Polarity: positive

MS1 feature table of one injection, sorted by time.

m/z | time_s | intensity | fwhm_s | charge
117.506 | 302 | 1.1e1 | 4 | -
100.957 | 304 | 2.3e1 | 10 | -
169.972 | 304 | 1.1e1 | 8 | -
539.093 | 305 | 2.6e1 | 8 | -
438.023 | 305 | 2.4e1 | 6 | -
383.115 | 305 | 1.6e1 | 12 | -
913.234 | 306 | 2.1e1 | 10 | -
117.932 | 306 | 1.4e1 | 8 | -
749.078 | 306 | 6.1e0 | 5 | -
225.077 | 307 | 1.0e1 | 9 | -
124.960 | 307 | 1.0e1 | 14 | -
112.017 | 308 | 1.4e1 | 7 | -
440.025 | 308 | 1.1e1 | 6 | -
281.960 | 309 | 2.3e1 | 10 | -
130.970 | 309 | 1.8e1 | 6 | -
679.137 | 309 | 1.7e1 | 7 | -
109.028 | 309 | 1.0e1 | 8 | -
108.962 | 310 | 2.0e1 | 24 | -
281.051 | 310 | 1.6e1 | 9 | -
181.926 | 310 | 1.3e1 | 14 | -
308.081 | 310 | 1.1e1 | 7 | -
182.963 | 311 | 2.5e1 | 41 | -
153.958 | 311 | 1.0e1 | 9 | -
116.970 | 312 | 1.2e1 | 7 | -
126.967 | 312 | 1.1e1 | 8 | -
155.968 | 313 | 1.1e1 | 9 | -
171.979 | 313 | 6.3e0 | 7 | -
178.993 | 314 | 1.7e1 | 6 | -
465.126 | 314 | 1.6e1 | 12 | -
118.959 | 314 | 8.1e0 | 5 | -
109.967 | 316 | 1.6e1 | 10 | -
339.066 | 317 | 2.2e1 | 6 | -
109.027 | 317 | 1.6e1 | 5 | -
178.989 | 318 | 2.4e1 | 7 | -
128.951 | 318 | 2.2e1 | 13 | -
231.052 | 318 | 2.1e1 | 14 | -
135.966 | 318 | 1.5e1 | 22 | -
225.069 | 320 | 8.3e0 | 7 | -
127.039 | 321 | 1.8e1 | 10 | -
119.048 | 321 | 6.1e0 | 7 | -
146.957 | 321 | 6.1e0 | 13 | -
130.062 | 322 | 2.3e1 | 5 | -
114.964 | 322 | 2.2e1 | 13 | -
243.881 | 322 | 1.2e1 | 11 | -
391.287 | 322 | 1.1e1 | 15 | -
231.970 | 323 | 2.5e1 | 10 | -
297.083 | 323 | 1.9e1 | 11 | -
275.050 | 323 | 1.6e1 | 9 | -
116.964 | 323 | 1.4e1 | 7 | -
236.164 | 323 | 6.1e0 | 11 | -
142.986 | 324 | 2.3e1 | 6 | -
207.135 | 326 | 1.3e1 | 6 | -
517.138 | 326 | 1.2e1 | 13 | -
158.006 | 328 | 1.4e1 | 13 | -
116.971 | 329 | 1.3e1 | 13 | -
152.071 | 329 | 1.1e1 | 4 | -
108.963 | 331 | 2.2e1 | 4 | -
185.926 | 331 | 2.1e1 | 14 | -
114.967 | 331 | 1.8e1 | 22 | -
189.925 | 331 | 1.2e1 | 12 | -
185.989 | 331 | 1.1e1 | 9 | -
236.948 | 331 | 6.1e0 | 10 | -
102.958 | 331 | 4.1e0 | 16 | -
128.952 | 332 | 2.4e1 | 18 | -
118.964 | 332 | 1.2e1 | 14 | -
147.958 | 332 | 9.1e0 | 9 | -
153.123 | 332 | 8.1e0 | 10 | -
160.075 | 333 | 1.9e1 | 6 | -
119.958 | 333 | 1.5e1 | 52 | -
298.860 | 333 | 1.0e1 | 17 | -
339.069 | 334 | 1.5e1 | 7 | -
134.060 | 334 | 1.3e1 | 17 | -
394.058 | 334 | 6.1e0 | 8 | -
331.111 | 335 | 2.5e1 | 6 | -
297.089 | 335 | 1.5e1 | 11 | -
381.837 | 335 | 6.5e0 | 4 | -
178.989 | 336 | 2.3e1 | 13 | -
594.164 | 336 | 2.1e1 | 5 | -
108.960 | 336 | 2.1e1 | 9 | -
130.967 | 336 | 2.0e1 | 11 | -
303.034 | 337 | 2.5e1 | 14 | -
126.964 | 337 | 8.1e0 | 9 | -
112.959 | 338 | 1.6e1 | 13 | -
100.960 | 338 | 1.5e1 | 19 | -
185.984 | 338 | 1.3e1 | 7 | -
108.515 | 338 | 9.1e0 | 23 | -
112.018 | 339 | 8.1e0 | 6 | -
179.111 | 339 | 5.1e0 | 9 | -
127.040 | 340 | 1.0e1 | 5 | -
679.131 | 341 | 2.5e1 | 4 | -
391.059 | 341 | 2.2e1 | 8 | -
546.142 | 341 | 1.4e1 | 5 | -
147.954 | 341 | 1.2e1 | 9 | -
112.015 | 342 | 2.6e1 | 7 | -
553.124 | 342 | 2.6e1 | 5 | -
647.121 | 342 | 1.8e1 | 23 | -
155.968 | 342 | 1.1e1 | 13 | -
288.830 | 343 | 8.7e0 | 9 | -
171.149 | 343 | 7.1e0 | 6 | -
236.948 | 344 | 9.5e0 | 20 | -
